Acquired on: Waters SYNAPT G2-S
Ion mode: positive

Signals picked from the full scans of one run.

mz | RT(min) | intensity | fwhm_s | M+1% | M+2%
369.349 | 0.12 | 1.7e3 | 11 | - | -
305.155 | 0.14 | 6.4e2 | 8 | - | -
425.316 | 0.16 | 4.8e2 | 9 | - | -
840.629 | 0.17 | 5.8e2 | 7 | - | -
911.722 | 0.21 | 7.9e2 | 9 | - | -
169.088 | 0.21 | 5.3e2 | 9 | - | -
899.743 | 0.21 | 5.2e2 | 8 | - | -
467.371 | 0.21 | 5.2e2 | 6 | - | -
613.050 | 0.23 | 9.2e2 | 10 | - | -
301.073 | 0.23 | 8.4e2 | 4 | - | -
919.714 | 0.23 | 7.5e2 | 7 | 55 | -
479.276 | 0.23 | 7.4e2 | 8 | - | -
867.673 | 0.23 | 5.5e2 | 9 | - | -
367.333 | 0.23 | 5.2e2 | 8 | - | -
882.762 | 0.23 | 5.0e2 | 5 | - | -
896.729 | 0.24 | 9.0e2 | 10 | - | -
337.207 | 0.24 | 5.0e2 | 9 | - | -
881.760 | 0.26 | 4.9e2 | 8 | - | -
551.501 | 0.28 | 1.4e3 | 9 | - | -
229.140 | 0.29 | 6.8e3 | 8 | - | -
691.385 | 0.29 | 1.1e3 | 4 | - | -
570.417 | 0.29 | 1.0e3 | 15 | - | -
489.287 | 0.31 | 2.5e3 | 6 | - | -
707.390 | 0.31 | 1.9e3 | 12 | - | -
709.411 | 0.31 | 1.5e3 | 12 | - | -
495.290 | 0.31 | 1.4e3 | 10 | - | -
316.928 | 0.33 | 1.1e4 | 9 | - | -
318.925 | 0.33 | 5.8e3 | 10 | - | -
307.095 | 0.33 | 4.1e3 | 7 | - | -
550.338 | 0.33 | 3.5e3 | 7 | - | -
196.052 | 0.33 | 3.1e3 | 5 | - | -
594.363 | 0.33 | 3.1e3 | 6 | - | -
506.315 | 0.33 | 2.3e3 | 5 | - | -
533.311 | 0.33 | 2.2e3 | 7 | - | -
693.416 | 0.33 | 2.0e3 | 11 | - | -
383.125 | 0.33 | 1.6e3 | 6 | - | -
577.338 | 0.33 | 1.6e3 | 7 | - | -
275.108 | 0.33 | 1.5e3 | 5 | - | -
702.406 | 0.33 | 1.4e3 | 25 | - | -
637.463 | 0.36 | 8.1e3 | 6 | 57 | -
